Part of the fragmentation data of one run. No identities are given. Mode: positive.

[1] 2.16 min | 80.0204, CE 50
S (50-100%): 62.0141 / 63.9979 / 64.9973 / 65.0012 / 80.0204.

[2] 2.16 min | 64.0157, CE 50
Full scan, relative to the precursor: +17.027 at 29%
S (50-100%): 56.7491.

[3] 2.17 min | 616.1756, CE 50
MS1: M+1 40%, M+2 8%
W (0-15%): 468.1027 / 482.1184 / 483.1262. M (15-50%): 497.1419. S (50-100%): 498.1498 / 557.1628 / 616.1760.

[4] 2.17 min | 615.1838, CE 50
W (0-15%): 466.1009 / 467.1100 / 480.1198 / 481.1272 / 483.1328 / 495.1434 / 555.1693 / 557.1662. M (15-50%): 482.1334 / 498.1503. S (50-100%): 496.1512 / 497.1566 / 556.1710 / 615.1839.

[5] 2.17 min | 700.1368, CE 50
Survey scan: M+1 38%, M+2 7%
S (50-100%): 120.9687 / 193.8541 / 201.1661 / 215.2519 / 471.0496 / 503.5611 / 557.1600 / 578.8036.

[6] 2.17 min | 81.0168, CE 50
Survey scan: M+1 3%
W (0-15%): 42.0338 / 63.0064. M (15-50%): 65.9935. S (50-100%): 81.0169.

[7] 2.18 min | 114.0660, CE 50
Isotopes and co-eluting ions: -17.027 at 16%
W (0-15%): 46.9631. S (50-100%): 44.0494 / 114.0659.

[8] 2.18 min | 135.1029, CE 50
W (0-15%): 124.4427 / 126.7513 / 131.3660. M (15-50%): 135.1029. S (50-100%): 74.0785.

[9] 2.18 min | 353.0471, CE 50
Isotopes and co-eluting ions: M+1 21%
M (15-50%): 111.1174 / 271.0761 / 310.2015. S (50-100%): 353.0485.

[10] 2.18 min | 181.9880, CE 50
S (50-100%): 41.6970 / 42.6551 / 59.9458 / 123.0312.

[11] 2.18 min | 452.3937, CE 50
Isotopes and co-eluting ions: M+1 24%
M (15-50%): 273.0089 / 305.9717. S (50-100%): 89.0598.

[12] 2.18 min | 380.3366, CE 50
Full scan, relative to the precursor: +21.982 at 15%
S (50-100%): 57.7512 / 69.1279 / 101.1920 / 125.9412 / 193.6613 / 208.1433 / 213.4173 / 329.7321.

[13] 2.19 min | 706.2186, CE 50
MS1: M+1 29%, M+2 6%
W (0-15%): 78.9190 / 148.9739 / 179.8236. M (15-50%): 497.1421 / 498.1499. S (50-100%): 557.1658 / 616.1736.

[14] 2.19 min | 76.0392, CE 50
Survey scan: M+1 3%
M (15-50%): 74.1628. S (50-100%): 76.0393.

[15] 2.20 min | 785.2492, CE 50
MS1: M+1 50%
W (0-15%): 456.4728 / 483.1295 / 546.1525 / 766.3901. M (15-50%): 497.1391. S (50-100%): 498.1505 / 557.1616 / 616.1770.

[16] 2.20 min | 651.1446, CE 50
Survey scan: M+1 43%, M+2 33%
W (0-15%): 496.1392 / 616.1796. M (15-50%): 481.1156 / 482.1190 / 498.1496 / 541.1313 / 542.1411 / 556.1534 / 592.1349 / 651.1414. S (50-100%): 483.1271 / 497.1413 / 557.1640 / 615.1678.

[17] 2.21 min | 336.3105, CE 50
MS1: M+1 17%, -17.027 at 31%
S (50-100%): 76.0500 / 77.0099 / 97.9581 / 105.1447 / 119.8402.

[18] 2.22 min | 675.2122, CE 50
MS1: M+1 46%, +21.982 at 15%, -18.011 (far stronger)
M (15-50%): 314.1340 / 498.1474 / 499.1528 / 522.1460 / 558.1763 / 623.7162. S (50-100%): 617.1807.

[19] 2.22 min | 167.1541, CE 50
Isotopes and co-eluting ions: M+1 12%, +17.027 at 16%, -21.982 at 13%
W (0-15%): 57.0410. M (15-50%): 62.4901 / 63.3822 / 69.3631 / 71.6884 / 94.7027 / 142.2883 / 146.0452. S (50-100%): 167.1535.

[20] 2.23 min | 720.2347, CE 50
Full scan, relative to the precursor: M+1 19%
M (15-50%): 87.9739 / 186.0639 / 237.9067 / 313.3157 / 497.1442 / 498.1507 / 554.7751. S (50-100%): 557.1617 / 616.1748.

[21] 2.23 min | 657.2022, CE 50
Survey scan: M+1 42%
S (50-100%): 86.9522 / 113.9751 / 224.7162 / 333.1050.

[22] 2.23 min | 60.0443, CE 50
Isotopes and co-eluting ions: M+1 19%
M (15-50%): 43.0178. S (50-100%): 60.0443.

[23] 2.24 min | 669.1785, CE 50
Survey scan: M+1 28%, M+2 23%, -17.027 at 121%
M (15-50%): 104.0071 / 145.1109 / 169.0845 / 218.1972 / 497.1426. S (50-100%): 498.1489 / 557.1624 / 616.1799.

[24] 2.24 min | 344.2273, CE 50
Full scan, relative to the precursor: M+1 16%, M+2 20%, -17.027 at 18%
S (50-100%): 144.9766.

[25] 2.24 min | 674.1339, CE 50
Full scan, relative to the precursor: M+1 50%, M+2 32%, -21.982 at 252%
M (15-50%): 116.9124 / 295.7099 / 483.1262 / 497.1410 / 521.1343. S (50-100%): 498.1512 / 557.1600 / 616.1713.

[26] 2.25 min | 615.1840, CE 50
W (0-15%): 467.1112 / 480.1232 / 481.1238 / 483.1301 / 495.1449 / 498.1503 / 555.1654 / 557.1613. M (15-50%): 482.1321. S (50-100%): 496.1503 / 497.1564 / 556.1710 / 615.1839.

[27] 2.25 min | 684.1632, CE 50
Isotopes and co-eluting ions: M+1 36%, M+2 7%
W (0-15%): 288.1468 / 521.2280 / 535.1542 / 562.1675 / 593.1583 / 620.7598. M (15-50%): 498.1505 / 579.1459 / 612.1815 / 638.1646 / 656.1705. S (50-100%): 521.1383 / 594.1684.

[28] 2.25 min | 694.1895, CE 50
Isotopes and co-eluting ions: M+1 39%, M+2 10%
W (0-15%): 117.9836 / 200.2269 / 297.8974. M (15-50%): 483.1256 / 497.1436. S (50-100%): 498.1501 / 557.1636 / 616.1759.

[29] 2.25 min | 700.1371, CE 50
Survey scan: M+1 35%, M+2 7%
S (50-100%): 95.0134 / 101.9562 / 140.1191 / 178.0516 / 610.1509.

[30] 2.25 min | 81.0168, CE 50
W (0-15%): 42.0340 / 54.0339 / 63.0064. M (15-50%): 65.9935. S (50-100%): 81.0170.

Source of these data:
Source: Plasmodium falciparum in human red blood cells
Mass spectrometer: Thermo Orbitrap Exploris 240
Dose: 41 µM
Strain: PfD7-GFP
Material: red blood cells
Health: infected
Time: 8 h
Run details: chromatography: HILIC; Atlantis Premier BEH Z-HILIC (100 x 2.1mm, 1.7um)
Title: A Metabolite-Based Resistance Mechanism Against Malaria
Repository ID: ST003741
